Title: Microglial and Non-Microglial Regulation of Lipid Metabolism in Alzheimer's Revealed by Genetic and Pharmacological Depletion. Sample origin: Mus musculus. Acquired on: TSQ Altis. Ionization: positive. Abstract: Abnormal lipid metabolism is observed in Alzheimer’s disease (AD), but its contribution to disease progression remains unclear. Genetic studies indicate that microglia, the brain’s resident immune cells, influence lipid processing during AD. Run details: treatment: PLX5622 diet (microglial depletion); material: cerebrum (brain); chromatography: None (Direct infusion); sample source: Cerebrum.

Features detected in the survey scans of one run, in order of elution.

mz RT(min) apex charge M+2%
941.7 0.73 3.5e5 - -
992.5 0.73 3.1e5 1 -
916.2 0.75 3.6e5 - -
603.4 0.75 3.4e5 - -
888.7 0.75 3.2e5 - -
979.7 0.75 3.0e5 - -
860.8 0.77 4.9e5 - -
826.3 0.77 4.4e5 - -
717.0 0.77 4.0e5 - -
945.8 0.77 3.7e5 - -
909.3 0.77 3.3e5 - -
677.2 0.78 3.8e5 - -
997.6 0.78 3.1e5 - -
921.0 0.78 3.1e5 - -
829.0 0.80 5.8e5 - -
519.3 0.80 3.7e5 - -
645.2 0.80 3.7e5 - -
720.3 0.80 3.5e5 - -
545.7 0.80 3.3e5 - -
746.3 0.82 1.4e6 - -
896.5 0.82 3.8e5 - -
885.9 0.82 3.1e5 - -
690.6 0.85 3.5e5 - -
987.2 0.85 3.0e5 - -
601.6 0.89 3.7e5 - -
715.4 0.90 3.5e5 - -
882.6 0.90 3.1e5 - -
938.4 0.90 3.0e5 - -
931.0 0.92 3.6e5 - -
551.4 0.92 3.6e5 - -
873.6 0.92 3.2e5 - -
880.6 0.94 3.7e5 1 -
598.9 0.94 3.6e5 - -
686.6 0.94 3.6e5 - -
720.3 0.94 3.2e5 - -
959.5 0.94 3.1e5 - -
667.8 0.94 3.1e5 - -
892.0 0.94 3.0e5 - -
748.9 0.95 7.8e5 - -
745.7 0.95 5.2e5 - -
718.4 0.95 4.2e5 - -
689.6 0.95 3.5e5 - -
905.8 0.95 3.1e5 - -
852.6 0.97 5.1e5 - -
863.0 0.97 3.3e5 - -
710.2 0.99 1.2e6 - -
870.5 0.99 4.2e5 - -
991.0 0.99 3.3e5 1 -
866.8 1.00 4.1e5 - -
728.1 5.02 3.8e5 - -
668.5 5.02 3.0e5 - -
856.3 5.04 3.0e5 - -
912.1 5.04 3.0e5 - -
828.8 5.05 7.5e5 - -
824.6 5.05 6.4e5 - -
866.2 5.05 3.0e5 - -
637.3 5.06 3.3e5 - -
749.5 5.09 1.0e6 - -
720.5 5.09 3.8e5 - -
893.6 5.09 3.0e5 - -
746.3 5.10 1.0e6 - -
897.3 5.16 4.4e5 - -
704.7 5.16 3.8e5 - -
720.2 5.16 3.8e5 - -
779.0 5.17 1.3e6 - -
931.3 5.17 3.2e5 1 -
603.8 5.17 3.1e5 - -
911.6 5.18 3.3e5 - -
732.7 5.20 5.8e5 - -
746.6 5.21 1.5e6 - -
624.4 5.21 3.7e5 - -
921.2 5.21 3.4e5 - -
751.8 5.22 8.0e5 - -
714.6 5.22 3.3e5 - -
918.6 5.22 3.1e5 - -
949.6 5.25 3.1e5 - -
913.7 5.26 6.5e5 - -
629.3 5.26 4.1e5 - -
689.7 5.26 3.4e5 - -
904.2 5.26 3.1e5 1 -
862.9 5.28 3.1e5 - -
717.6 5.29 4.4e5 - -
974.7 5.29 3.3e5 1 -
633.7 5.30 3.1e5 - -
750.3 5.33 1.2e6 - -
943.7 5.33 3.3e5 - -
947.3 5.33 3.1e5 - -
898.6 5.36 4.2e5 - -
720.4 5.36 3.9e5 - -
906.5 5.36 3.0e5 - -
896.9 5.37 3.8e5 - -
888.5 5.37 3.4e5 - -
887.6 5.37 3.3e5 - -
613.5 5.37 3.1e5 - -
984.7 5.37 3.0e5 - -
869.6 5.38 4.5e5 - -
961.2 5.38 3.1e5 1 -
924.4 5.38 3.0e5 - -
827.3 5.40 5.0e5 - -
865.7 5.40 3.6e5 1 -
884.1 5.40 3.4e5 1 -
693.4 5.41 7.8e5 - -
992.3 5.41 3.3e5 - -
614.9 5.42 3.1e5 - -
689.1 5.44 4.0e5 - -
690.7 5.44 3.3e5 - -
861.2 5.45 3.7e5 - -
934.7 5.45 3.2e5 - -
601.0 5.46 3.0e5 - -
718.5 5.48 4.1e5 - -
719.4 5.48 3.8e5 - -
972.0 5.48 3.0e5 - -
863.6 5.49 3.8e5 - -
895.9 5.52 3.3e5 - -
917.4 5.52 3.0e5 - -
932.8 5.53 3.1e5 - -
750.8 5.54 7.9e5 - -
748.9 5.54 6.3e5 - -
859.2 5.54 3.4e5 - -
639.4 5.54 3.2e5 - -
828.9 5.56 4.4e5 - -
878.9 5.56 3.3e5 - -
969.1 5.56 3.2e5 - -
746.6 5.57 1.5e6 - -
879.8 5.57 3.4e5 - -
972.7 5.57 3.1e5 - -
928.9 5.57 3.0e5 - -
897.5 5.58 4.6e5 - -
896.5 5.58 4.2e5 - -
871.2 5.58 3.6e5 - -
718.0 5.58 3.6e5 - -
915.4 5.58 3.2e5 - -
669.1 5.58 3.1e5 - -
870.0 5.60 3.8e5 - -
925.6 5.60 3.2e5 - -
863.3 5.60 3.1e5 - -
826.8 5.61 5.1e5 - -
881.6 5.61 3.6e5 - -
973.9 5.61 3.0e5 - -
687.2 5.62 4.0e5 - -
688.2 5.62 3.8e5 - -
872.6 5.62 3.7e5 - -
929.8 5.62 3.0e5 - -
706.0 5.65 3.3e5 - -
934.2 5.65 3.2e5 - -
942.7 5.65 3.2e5 - -
994.6 5.65 3.0e5 1 -
750.8 5.66 4.5e5 - -
884.2 5.66 3.6e5 - -
716.1 5.66 3.5e5 - -
999.4 5.66 3.0e5 - -
778.3 5.68 1.2e6 - -
892.6 5.69 3.6e5 - -
860.6 5.70 5.3e5 - -
993.6 5.70 3.1e5 - -
870.2 5.73 4.5e5 - -
853.1 5.73 3.4e5 - -
948.7 5.73 3.2e5 - -
874.4 5.73 3.0e5 - -
859.0 5.74 3.4e5 - -
667.6 5.74 3.3e5 - -
746.7 5.76 1.4e6 - -
744.8 5.76 5.5e5 - -
852.2 5.76 3.3e5 - -
860.4 5.76 3.3e5 - -
868.5 5.77 3.6e5 - -
941.7 5.77 3.6e5 - -
677.1 5.77 3.4e5 - -
930.5 5.78 3.2e5 - -
879.5 5.78 3.1e5 - -
900.7 5.80 4.0e5 - -
825.1 5.81 4.2e5 - -
719.8 5.81 4.2e5 - -
957.5 5.81 3.2e5 - -
950.7 5.81 3.1e5 - -
688.8 5.82 4.1e5 - -
751.3 5.84 7.6e5 - -
690.5 5.84 4.2e5 - -
704.1 5.85 5.0e5 - -
688.3 5.85 3.9e5 - -
873.6 5.85 3.3e5 - -
880.6 5.86 3.9e5 - -
888.8 5.88 3.4e5 - -
718.6 5.89 4.7e5 - -
906.3 5.89 3.2e5 - -
954.3 5.89 3.2e5 1 -
959.2 5.89 3.1e5 - -
970.7 5.91 3.5e5 - -
920.6 5.92 3.5e5 - -
903.6 5.93 3.2e5 - -
637.0 5.93 3.1e5 - -
826.1 5.95 4.7e5 - -
720.3 5.95 3.5e5 - -
896.8 5.95 3.2e5 - -
691.3 5.96 5.1e5 - -
862.6 5.96 4.6e5 1 -
651.4 5.96 4.6e5 - -
943.8 5.96 3.1e5 - -
615.4 5.97 3.0e5 - -
746.8 5.99 1.2e6 - -
945.5 5.99 3.5e5 - -
904.6 5.99 3.1e5 - -
946.7 6.00 3.3e5 - -
605.5 6.01 3.1e5 - -
750.7 6.03 9.7e5 - -
866.5 6.03 4.1e5 - -
716.2 6.03 3.9e5 - -
895.6 6.03 3.8e5 - -
974.4 6.03 3.3e5 - -
913.0 6.04 3.8e5 - -
876.6 6.04 3.8e5 - -
615.3 6.04 3.1e5 - -
874.3 6.05 3.6e5 - -
750.3 6.07 1.2e6 - -
687.3 6.07 3.8e5 - -
677.7 6.07 3.3e5 - -
902.0 6.07 3.2e5 - -
896.9 6.07 3.1e5 - -
870.6 6.08 5.2e5 - -
732.1 6.09 6.2e5 - -
827.3 6.11 4.2e5 - -
690.2 6.11 3.2e5 - -
852.3 6.13 4.2e5 - -
897.4 6.15 4.7e5 - -
875.6 6.16 3.1e5 - -
853.2 6.17 3.7e5 - -
633.5 6.17 3.5e5 - -
972.5 6.17 3.4e5 - -
868.3 6.17 3.2e5 - -
879.4 6.17 3.2e5 1 -
645.2 6.17 3.1e5 - -
944.7 6.21 3.2e5 - -
728.3 6.23 4.0e5 - -
717.2 6.23 3.6e5 - -
985.0 6.23 3.2e5 1 -
729.2 6.25 4.7e5 - -
860.2 6.25 4.5e5 - -
970.3 6.25 3.3e5 - -
878.3 6.27 4.0e5 - -
621.1 6.27 3.9e5 1 -
870.7 6.28 4.5e5 - -
744.3 6.29 4.3e5 - -
825.3 6.29 4.2e5 - -
624.5 6.29 4.1e5 - -
719.7 6.29 3.6e5 - -
896.2 6.29 3.4e5 - -
667.8 6.29 3.3e5 - -
746.8 6.31 1.3e6 - -
714.9 6.31 3.3e5 - -
891.4 6.31 3.0e5 - -
897.8 6.32 4.3e5 - -
943.3 6.32 3.5e5 - -
886.7 6.33 3.7e5 - -
676.2 6.33 3.2e5 - -
978.2 6.33 3.1e5 - -
954.1 6.35 3.4e5 - -
726.3 6.36 4.4e5 - -
941.8 6.36 3.3e5 - -
916.2 6.36 3.0e5 - -
874.2 6.37 3.4e5 1 -
645.2 6.37 3.1e5 - -
866.9 6.37 3.0e5 - -
751.8 6.39 6.5e5 - -
894.3 6.39 3.3e5 - -
778.9 6.40 9.9e5 - -
869.5 6.40 3.9e5 - -
721.7 6.40 3.5e5 - -
888.5 6.40 3.3e5 - -
886.4 6.40 3.0e5 - -
710.3 6.41 1.2e6 - -
846.9 6.41 3.3e5 - -
687.6 6.43 4.3e5 - -
997.9 6.43 3.0e5 - -
861.0 6.44 4.0e5 - -
910.3 6.44 3.3e5 - -
719.0 6.44 3.3e5 - -
894.8 6.45 3.6e5 - -
852.9 6.45 3.1e5 - -
669.1 6.47 4.2e5 - -
971.4 6.48 3.6e5 1 -
714.5 6.48 3.5e5 - -
609.5 6.48 3.2e5 - -
994.6 6.48 3.1e5 - -
873.8 6.49 3.4e5 - -
937.8 6.49 3.2e5 1 -
898.0 6.51 4.7e5 - -
928.3 6.51 3.4e5 - -
603.3 6.51 3.1e5 - -
983.6 6.51 3.1e5 - -
691.0 6.52 4.1e5 - -
825.2 6.52 3.6e5 - -
883.7 6.52 3.2e5 - -
876.0 6.53 3.3e5 - -
936.7 6.53 3.0e5 - -
858.8 6.55 4.3e5 - -
882.3 6.55 3.4e5 - -
878.9 6.55 3.1e5 - -
915.5 6.57 3.7e5 - -
929.6 6.57 3.1e5 - -
959.3 6.60 3.0e5 - -
745.2 6.61 3.0e5 - -
615.7 6.63 3.0e5 - -
995.8 6.64 3.4e5 1 -
878.0 6.64 3.3e5 - -
826.8 6.65 5.8e5 - -
868.6 6.65 3.5e5 - -
721.1 6.67 3.6e5 - -
688.1 6.67 3.6e5 - -
893.6 6.67 3.4e5 - -
686.6 6.67 3.0e5 - -
860.3 6.68 4.5e5 - -
717.6 6.69 5.2e5 - -
857.8 6.69 3.7e5 - -
944.8 6.69 3.1e5 - -
898.2 6.71 4.0e5 - -
902.9 6.71 3.4e5 - -
950.7 6.72 3.2e5 - -
631.8 6.73 4.1e5 - -
990.6 6.73 3.0e5 - -
828.2 6.75 6.6e5 - -
745.3 6.75 5.2e5 - -
718.2 6.75 4.3e5 - -
865.2 6.75 3.4e5 - -
924.5 6.75 3.1e5 - -
691.4 6.76 4.8e5 - -
603.1 6.76 3.3e5 - -
887.7 6.76 3.1e5 - -
689.9 6.77 3.8e5 - -
967.7 6.77 3.1e5 - -
892.4 6.77 3.1e5 - -
952.7 6.80 3.3e5 - -
903.7 6.80 3.3e5 - -
937.2 6.80 3.0e5 - -
844.1 6.81 4.3e5 - -
944.1 6.81 3.1e5 - -
891.1 6.81 3.0e5 - -
750.5 6.83 1.2e6 - -
914.1 6.84 4.5e5 - -
878.8 6.84 3.9e5 - -
941.7 6.84 3.1e5 - -
928.1 6.87 3.1e5 - -
862.4 6.88 4.0e5 - -
869.1 6.88 3.5e5 - -
729.0 6.88 3.4e5 - -
873.7 6.91 3.2e5 - -
956.3 6.91 3.0e5 - -
750.3 6.92 1.1e6 - -
826.7 6.92 6.1e5 - -
895.8 6.92 3.1e5 - -
892.8 6.93 3.3e5 - -
720.0 6.93 3.1e5 - -
651.6 6.95 5.1e5 - -
896.6 6.95 4.4e5 - -
639.1 6.95 3.1e5 - -
647.2 6.95 3.1e5 - -
889.9 6.96 3.0e5 - -
750.9 9.02 9.5e5 - -
627.4 9.02 6.3e5 - -
871.6 9.02 5.4e5 - -
687.6 9.02 4.9e5 - -
886.6 9.02 3.8e5 - -
721.1 9.04 5.2e5 - -
885.6 9.04 4.1e5 - -
907.6 9.04 3.9e5 - -
953.6 9.04 3.7e5 - -
864.5 9.07 5.0e5 - -
869.7 9.07 4.2e5 - -
888.6 9.07 4.0e5 - -
970.5 9.07 4.0e5 - -
991.6 9.07 3.7e5 - -
913.8 9.09 6.6e5 1 -
663.3 9.09 5.7e5 - -
672.3 9.09 4.6e5 - -
634.2 9.09 4.5e5 - -
973.7 9.09 3.8e5 - -
929.6 9.09 3.7e5 - -
746.7 9.11 1.6e6 - -
635.0 9.11 7.5e5 - -
877.5 9.11 4.5e5 - -
937.6 9.11 4.1e5 - -
889.5 9.11 4.0e5 - -
921.6 9.11 3.9e5 - -
923.6 9.11 3.7e5 - -
947.6 9.11 3.6e5 - -
710.3 9.13 9.9e5 - -
748.8 9.13 8.2e5 - -
629.8 9.13 5.4e5 - -
901.6 9.13 4.5e5 - -
604.0 9.13 4.4e5 - -
917.5 9.13 4.2e5 - -
992.6 9.13 3.5e5 - -
717.8 9.15 6.5e5 - -
688.3 9.15 6.3e5 - -
940.6 9.15 4.0e5 - -
960.6 9.15 3.5e5 - -
829.6 9.17 7.1e5 - -
846.2 9.17 6.7e5 - -
927.7 9.17 4.1e5 - -
659.6 9.20 7.3e5 - -
898.6 9.20 4.8e5 - -
